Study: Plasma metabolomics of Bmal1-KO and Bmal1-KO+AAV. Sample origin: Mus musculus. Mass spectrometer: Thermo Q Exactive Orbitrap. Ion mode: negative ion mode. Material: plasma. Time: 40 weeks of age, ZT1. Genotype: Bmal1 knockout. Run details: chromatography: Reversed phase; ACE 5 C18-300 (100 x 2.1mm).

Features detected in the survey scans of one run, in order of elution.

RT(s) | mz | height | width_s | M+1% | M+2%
415 | 247.022 | 2.5e5 | 15 | 11 | -
416 | 261.007 | 1.2e5 | 3 | 10 | -
416 | 216.030 | 1.7e5 | 2 | - | -
416 | 214.033 | 9.0e4 | 4 | - | -
417 | 265.030 | 2.5e5 | 5 | 9 | -
417 | 281.100 | 2.0e5 | 3 | 12 | -
417 | 346.107 | 1.9e5 | 2 | 15 | -
417 | 241.069 | 1.4e5 | 5 | - | -
417 | 187.014 | 1.9e5 | 5 | 8 | 33
417 | 222.096 | 1.5e5 | 2 | 14 | -
417 | 259.013 | 1.0e5 | 5 | - | -
418 | 219.077 | 2.1e5 | 3 | 13 | -
418 | 96.969 | 1.0e5 | 21 | - | -
418 | 193.062 | 2.6e5 | 3 | 10 | 2
418 | 149.024 | 2.0e5 | 4 | 8 | -
418 | 167.035 | 1.6e5 | 3 | 8 | -
418 | 295.140 | 1.4e5 | 2 | 16 | -
420 | 188.093 | 9.3e4 | 3 | 10 | -
420 | 345.082 | 1.8e5 | 2 | 15 | 8
422 | 131.071 | 3.2e5 | 3 | 8 | -
422 | 303.072 | 1.4e5 | 3 | 13 | -
422 | 435.140 | 1.2e5 | 2 | 23 | -
422 | 132.868 | 1.0e5 | 34 | - | -
424 | 176.038 | 7.8e5 | 4 | - | -
424 | 189.077 | 1.5e5 | 2 | 9 | -
424 | 244.026 | 1.4e5 | 3 | 9 | 6
424 | 224.999 | 9.2e4 | 22 | - | -
424 | 331.091 | 2.7e5 | 2 | 16 | -
424 | 271.093 | 1.2e5 | 2 | 11 | -
425 | 357.178 | 2.1e5 | 3 | 16 | 3
425 | 377.156 | 1.8e5 | 3 | 16 | 4
425 | 303.072 | 1.6e5 | 3 | 14 | -
426 | 393.036 | 2.8e5 | 3 | 16 | 14
427 | 271.130 | 1.8e5 | 2 | 13 | -
427 | 232.976 | 5.8e5 | 3 | 8 | 4
427 | 315.072 | 1.7e5 | 3 | 19 | -
428 | 224.054 | 1.2e5 | 3 | - | -
428 | 294.057 | 1.8e5 | 3 | 10 | -
428 | 216.041 | 1.5e5 | 3 | 7 | 36
428 | 274.002 | 9.2e4 | 3 | 13 | -
